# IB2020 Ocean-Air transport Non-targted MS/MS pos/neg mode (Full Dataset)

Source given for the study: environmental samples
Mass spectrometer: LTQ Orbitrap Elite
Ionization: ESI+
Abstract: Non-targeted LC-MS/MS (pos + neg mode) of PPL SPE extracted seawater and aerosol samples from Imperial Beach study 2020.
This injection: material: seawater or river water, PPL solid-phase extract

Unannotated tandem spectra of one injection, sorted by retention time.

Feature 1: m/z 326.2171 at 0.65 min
>70%:
326.2201
10-30%:
132.1014 / 176.1275
<10%:
70.0651 / 88.0752 / 114.0913 / 146.0816 / 152.0714 / 194.1038 / 220.1536 / 264.1796 / 280.0816 / 308.0754 / 308.1172 / 308.1301 / 308.2101 / 309.1114

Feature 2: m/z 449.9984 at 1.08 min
>70%:
265.0397
30-70%:
221.0499
10-30%:
59.0600 / 449.9977
<10%:
171.0749 / 188.0695 / 192.0464 / 193.0545 / 194.0259 / 195.0333 / 204.0478 / 220.0419 / 247.0528 / 264.0311 / 279.9280 / 386.0851 / 386.1250 / 388.1011 / 404.0998 / 404.1402 / 405.1278 / 406.1548 / 414.1241 / 432.0901 / 432.1394

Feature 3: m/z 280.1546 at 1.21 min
>70%:
280.1551
<10%:
206.0817 / 216.1388 / 220.0968 / 221.0928 / 234.0748 / 234.1143 / 236.0918 / 252.0862 / 262.0675 / 262.1049 / 262.1407 / 263.1018

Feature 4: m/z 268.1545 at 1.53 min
>70%:
268.1535
10-30%:
250.1066
<10%:
194.0820 / 204.0669 / 204.1033 / 206.1185 / 222.0745 / 222.1096 / 224.1195 / 232.0972 / 250.0347 / 250.0709 / 250.1452

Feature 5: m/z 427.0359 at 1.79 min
>70%:
269.1123 / 427.0346
10-30%:
271.1279 / 299.1224
<10%:
199.0709 / 203.0771 / 209.0909 / 212.0547 / 213.0863 / 216.0853 / 237.0856 / 239.1007 / 241.1183 / 244.0809 / 251.1014 / 253.1162 / 257.0764 / 283.1270 / 285.1073 / 300.1302 / 335.1176 / 345.0989 / 363.1198 / 381.1317 / 383.1300 / 391.1130 / 409.1213 / 412.0092

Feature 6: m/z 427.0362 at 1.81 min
>70%:
269.1122 / 427.0347
30-70%:
271.1280
10-30%:
299.1230
<10%:
136.0618 / 168.0651 / 212.0550 / 213.0881 / 241.1185 / 244.0810 / 253.1187 / 257.0782 / 283.1292 / 285.1075 / 300.1311 / 317.1072 / 332.1198 / 346.0920 / 349.1022 / 363.1177 / 374.0840 / 381.1295 / 391.1111 / 392.0954 / 409.1174 / 409.1597 / 410.1469 / 412.0131

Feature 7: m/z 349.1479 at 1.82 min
>70%:
349.1448
10-30%:
217.1040
<10%:
303.0961 / 303.1329 / 305.1120 / 305.1442 / 331.0916 / 331.1283 / 331.1651

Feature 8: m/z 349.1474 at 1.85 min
>70%:
349.1439
<10%:
217.1040 / 285.0842 / 285.1204 / 287.1024 / 287.1384 / 288.1243 / 289.0808 / 289.1175 / 303.0968 / 303.1319 / 305.1105 / 305.1443 / 306.1350 / 313.1154 / 317.1120 / 321.1079 / 331.0916 / 331.1285 / 331.1659 / 332.1138

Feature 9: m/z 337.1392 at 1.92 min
>70%:
337.1402
10-30%:
319.1292
<10%:
205.0975 / 206.0817 / 245.0827 / 247.1106 / 263.1026 / 273.0854 / 273.1224 / 274.1065 / 275.1045 / 275.1399 / 276.0871 / 276.1232 / 277.1180 / 291.0988 / 291.1317 / 292.1177 / 293.1130 / 293.1505 / 301.0804 / 301.1184 / 302.1046 / 305.1104 / 309.1455 / 319.0932 / 320.0775 / 320.1138

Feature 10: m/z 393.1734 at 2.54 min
>70%:
393.1683
10-30%:
261.1300 / 375.1147
<10%:
202.1066 / 216.0855 / 259.0967 / 286.0893 / 301.1089 / 303.1319 / 311.0945 / 319.1235 / 329.1071 / 329.1453 / 331.1255 / 331.1636 / 333.1071 / 333.1394 / 347.1194 / 347.1588 / 349.1410 / 349.1751 / 349.2106 / 351.1182 / 357.1039 / 357.1441 / 361.1375 / 365.1328 / 375.1560

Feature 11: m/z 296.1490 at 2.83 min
>70%:
296.1499
10-30%:
250.1431
<10%:
74.0234 / 149.0957 / 160.0754 / 165.0905 / 178.0857 / 186.0756 / 190.1222 / 191.1062 / 192.1013 / 208.1327 / 218.1176 / 222.1124 / 223.1323 / 224.1283 / 232.0963 / 232.1323 / 236.0904 / 236.1277 / 238.1068 / 250.1078 / 254.1384 / 260.0903 / 260.1279 / 264.1219 / 278.1008 / 278.1377

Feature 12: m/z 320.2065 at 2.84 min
>70%:
201.1116
10-30%:
202.1149 / 320.2109
<10%:
303.1327

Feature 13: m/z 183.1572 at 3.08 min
>70%:
165.1461
<10%:
131.0852 / 149.0958 / 155.0849 / 183.1569

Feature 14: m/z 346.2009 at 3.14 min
>70%:
346.2016
<10%:
286.1110 / 300.0898 / 300.1278 / 302.1463 / 318.1370 / 328.0865 / 328.1252 / 328.1605 / 329.1125 / 329.1494

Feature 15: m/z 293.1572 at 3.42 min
>70%:
171.1203 / 293.1564
<10%:
105.0330 / 127.1305 / 153.1098 / 172.1236 / 262.1068 / 275.1463 / 276.1227

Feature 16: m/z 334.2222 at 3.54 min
>70%:
216.1304
30-70%:
215.1269
10-30%:
317.1487
<10%:
180.0651 / 180.1023 / 227.1058 / 229.1214 / 243.1021 / 255.1015 / 256.1322 / 271.0983 / 271.1334 / 274.1432 / 275.0971 / 275.1374 / 289.1165 / 289.1520 / 290.1370 / 291.1324 / 291.1702 / 293.1149 / 299.1003 / 303.0982 / 303.1343 / 307.1290 / 317.1119 / 317.1890 / 318.1304

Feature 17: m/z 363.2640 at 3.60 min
>70%:
363.2628
<10%:
318.1330 / 345.1419 / 346.1279 / 346.1644

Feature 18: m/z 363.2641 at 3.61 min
>70%:
363.2637
<10%:
300.1220 / 304.1151 / 318.1328 / 328.1174 / 332.1136 / 345.1407 / 345.1823 / 346.1268 / 346.1637

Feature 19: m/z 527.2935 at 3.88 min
>70%:
527.2948
<10%:
87.9410 / 91.0988 / 109.9849 / 125.8746 / 135.0797 / 149.0586 / 149.8293 / 189.1252 / 199.1793 / 227.1749 / 301.1499 / 323.7232 / 363.1067 / 469.1578 / 483.1718 / 509.1787

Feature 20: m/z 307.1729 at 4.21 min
>70%:
185.1360
30-70%:
307.1725
<10%:
85.0835 / 105.0331 / 153.1098 / 186.1392 / 275.1463

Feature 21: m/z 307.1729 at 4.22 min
>70%:
185.1360 / 307.1725
<10%:
85.0836 / 105.0331 / 153.1099 / 186.1393 / 275.1468

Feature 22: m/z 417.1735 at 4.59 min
>70%:
275.1091 / 353.1748 / 371.1459 / 399.1382 / 399.1913
30-70%:
297.1494 / 307.1328 / 309.1486 / 311.1641 / 325.1446 / 339.1237 / 343.1547 / 353.1385 / 355.1510 / 357.1353 / 359.1671 / 371.1906 / 373.1589 / 381.1713
10-30%:
231.1023 / 283.1321 / 311.1267 / 325.1807 / 335.1277 / 335.1641 / 339.1602 / 357.1721 / 381.1335

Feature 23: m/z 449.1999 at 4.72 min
>70%:
449.1972
<10%:
150.1274

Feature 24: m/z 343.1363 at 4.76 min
>70%:
343.1321
10-30%:
297.1495
<10%:
163.0758 / 211.1126 / 225.1277 / 227.1075 / 239.1075 / 241.1207 / 251.1434 / 253.1232 / 255.0993 / 255.1358 / 269.1184 / 269.1532 / 279.1381 / 283.1010 / 283.1367 / 285.1317 / 297.1091 / 297.1857 / 299.1637 / 301.1454 / 307.1345 / 315.1242 / 315.1601 / 325.1160 / 325.1460 / 325.1831

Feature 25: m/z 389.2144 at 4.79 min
>70%:
389.2126
<10%:
325.1427 / 327.2138 / 329.1389 / 343.1515 / 343.2113 / 371.1505 / 371.1985

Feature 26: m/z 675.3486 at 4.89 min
>70%:
675.3463
10-30%:
176.1065 / 601.3463
<10%:
177.1106 / 206.1169 / 216.1003 / 234.1119 / 293.1461 / 602.3497 / 603.3494

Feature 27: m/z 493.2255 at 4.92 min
>70%:
493.2230
10-30%:
492.2469

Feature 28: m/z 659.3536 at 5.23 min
>70%:
659.3513
10-30%:
176.1064 / 585.3511 / 586.3542
<10%:
177.1102 / 206.1169 / 207.1196 / 234.1116 / 235.1150 / 587.3577

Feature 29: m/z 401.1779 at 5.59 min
>70%:
156.1015 / 178.0312 / 204.1741 / 205.1772 / 322.1998 / 355.1896 / 383.1512 / 383.1819 / 383.2289
30-70%:
75.9782 / 133.1005 / 185.0943 / 213.1271 / 234.1120 / 253.1211 / 255.1040 / 255.1930 / 267.1366 / 285.1096 / 291.1347 / 295.1307 / 337.1415 / 337.1774 / 339.1586 / 341.1739 / 355.1548 / 357.1662 / 365.1750

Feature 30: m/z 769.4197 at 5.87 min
>70%:
769.4160

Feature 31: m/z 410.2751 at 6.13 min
>70%:
410.2722
10-30%:
215.1273
<10%:
67.9145 / 70.0650 / 88.8778 / 107.0845 / 114.0340 / 115.0245 / 123.0805 / 153.8963 / 161.0970 / 173.1324 / 186.1113 / 215.0860 / 229.1427 / 263.1031 / 275.1278 / 275.1599 / 298.0287 / 329.1388 / 329.1740 / 338.1741 / 347.1473 / 347.1830 / 375.1402 / 375.1782 / 392.1518 / 392.1960

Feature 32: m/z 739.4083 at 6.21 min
>70%:
739.4055
<10%:
739.5179 / 739.5684

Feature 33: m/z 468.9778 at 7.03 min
>70%:
468.9765
10-30%:
174.0670
<10%:
169.0127 / 175.0748 / 176.0782 / 186.0154 / 300.9711 / 324.0624 / 326.9503 / 342.0719

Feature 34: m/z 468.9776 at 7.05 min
>70%:
468.9762
10-30%:
174.0669
<10%:
169.0126 / 175.0747 / 186.0154 / 300.9711 / 324.0617 / 326.9506 / 342.0714

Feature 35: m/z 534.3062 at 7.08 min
>70%:
534.3036
<10%:
205.1221 / 222.1478 / 461.2721 / 516.2933

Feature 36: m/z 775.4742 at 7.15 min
>70%:
697.4387 / 757.4600
30-70%:
775.4738
10-30%:
679.4303 / 739.4456
<10%:
59.9796 / 61.0565 / 79.9037 / 123.0455 / 126.9437 / 135.1156 / 149.0965 / 149.9928 / 153.8169 / 156.1021 / 173.8759 / 185.8913 / 186.1635 / 193.1781 / 206.7804 / 255.2813 / 331.9135 / 348.4058 / 518.3669

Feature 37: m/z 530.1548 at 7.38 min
>70%:
214.1583 / 341.0022
30-70%:
530.1533
<10%:
137.1189 / 164.1070 / 184.0715 / 275.1992 / 381.0331 / 402.2616 / 432.2233 / 476.2540 / 512.2720 / 512.3348

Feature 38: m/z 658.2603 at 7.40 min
>70%:
140.1064
30-70%:
658.2562
10-30%:
530.3453
<10%:
104.1065 / 122.0954 / 150.1270 / 156.1011 / 184.0726 / 222.1841 / 225.1373 / 252.1952 / 376.2816 / 512.3336 / 640.2379 / 640.4286

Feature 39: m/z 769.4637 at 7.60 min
>70%:
769.4612
10-30%:
709.4254 / 710.4413 / 752.4379
<10%:
76.9806 / 77.0677 / 93.0392 / 110.8513 / 111.0266 / 126.8603 / 127.8807 / 149.8683 / 154.0526 / 165.0918 / 165.1050 / 230.2629 / 340.9095 / 481.8068 / 494.7615 / 605.8484 / 692.4225 / 703.6325 / 710.8655

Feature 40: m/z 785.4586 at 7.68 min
>70%:
785.4559
10-30%:
725.4342 / 726.4374
<10%:
67.0272 / 70.9529 / 83.8898 / 90.0491 / 110.9073 / 134.0628 / 171.8699 / 290.0114 / 357.2558 / 363.7365 / 531.7957 / 554.8558 / 689.4060 / 690.4181 / 692.7161 / 698.1443 / 707.4223 / 708.4215 / 709.5067 / 767.4341 / 768.4445

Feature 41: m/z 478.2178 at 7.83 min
>70%:
112.1116
30-70%:
350.3044
10-30%:
478.2158
<10%:
113.1149 / 238.2159 / 332.2939 / 351.3076

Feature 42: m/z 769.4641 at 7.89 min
>70%:
769.4668
30-70%:
709.4384
10-30%:
691.4200
<10%:
77.9307 / 79.1061 / 86.0833 / 146.0660 / 164.0853 / 169.9804 / 193.0532 / 199.1101 / 236.9305 / 287.0802 / 309.1529 / 387.7645 / 403.0308 / 441.8574 / 520.6055 / 692.2806 / 751.4390

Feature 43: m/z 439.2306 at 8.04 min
>70%:
439.2302
30-70%:
421.3487
10-30%:
264.2675 / 265.2708
<10%:
95.0854 / 121.1010 / 135.0785 / 139.0750 / 147.0804 / 161.0963 / 178.1762 / 179.1056 / 199.1096 / 209.1324 / 263.1407 / 269.1932 / 333.3340 / 351.1921 / 351.2296 / 379.1908 / 393.2406 / 395.2182 / 403.1700 / 403.2163 / 403.3388 / 420.3433 / 421.2348 / 431.9975

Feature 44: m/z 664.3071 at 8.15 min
>70%:
156.1013
10-30%:
500.3716 / 518.3825
<10%:
96.0802 / 138.0908 / 184.0715 / 294.2053 / 338.2312 / 350.2665 / 360.2538 / 378.2634 / 422.2872 / 440.3521 / 458.3608 / 482.3618 / 536.3878 / 646.2890

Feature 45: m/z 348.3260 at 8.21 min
>70%:
348.3275
<10%:
91.0537 / 97.1006 / 111.1161 / 127.1113 / 136.1117 / 184.2047 / 211.2053 / 240.2679 / 256.2626 / 312.3257 / 330.1723 / 330.2099

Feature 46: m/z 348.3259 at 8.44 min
>70%:
348.3277
10-30%:
136.1116
<10%:
69.0696 / 83.0851 / 85.0277 / 91.0537 / 95.0851 / 97.1007 / 109.1008 / 111.1163 / 125.1321 / 127.1111 / 131.0857 / 155.1425 / 158.1895 / 163.0700 / 186.2210 / 211.2049 / 212.2093 / 213.2109 / 240.2679 / 256.2626 / 264.2311 / 312.3256 / 330.1780 / 330.2093 / 330.2791

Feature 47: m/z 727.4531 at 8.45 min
>70%:
695.4237
30-70%:
677.4130
<10%:
55.0467 / 88.8638 / 93.0814 / 137.9293 / 187.8134 / 199.0501 / 206.0310 / 291.9671 / 387.2620 / 405.2708 / 414.4121 / 466.8406 / 517.1782 / 534.6779 / 541.7142 / 553.1791 / 639.4629 / 646.1433 / 651.5771 / 659.3951 / 690.0906 / 709.4291

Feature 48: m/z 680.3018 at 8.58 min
>70%:
534.3762
30-70%:
156.1010 / 310.1998 / 516.3660 / 552.3867 / 680.2960
10-30%:
184.0725 / 282.2054 / 438.1114 / 460.3402 / 478.3504 / 662.2844
<10%:
170.1179 / 186.1121 / 195.1377 / 196.1323 / 197.1405 / 208.1700 / 213.1489 / 236.1637 / 264.1952 / 292.1898 / 322.2352 / 365.2675 / 410.1164 / 442.3288 / 498.3539 / 606.2637

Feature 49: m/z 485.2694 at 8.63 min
>70%:
285.2417
10-30%:
139.0150 / 286.2451
<10%:
95.0850 / 109.1007 / 121.0677 / 177.0307 / 195.0413 / 201.0340 / 211.2052 / 213.0517 / 229.2156 / 405.2390 / 406.2419

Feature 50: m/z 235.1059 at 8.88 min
>70%:
152.0417
30-70%:
111.0530
10-30%:
192.0561 / 224.0613
<10%:
112.0561 / 140.0612 / 168.0564 / 200.0612 / 211.0519 / 212.0597 / 215.0472 / 216.0566 / 220.0509

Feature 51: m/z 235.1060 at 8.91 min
>70%:
235.1056
30-70%:
151.0386
10-30%:
111.0532
<10%:
152.0417
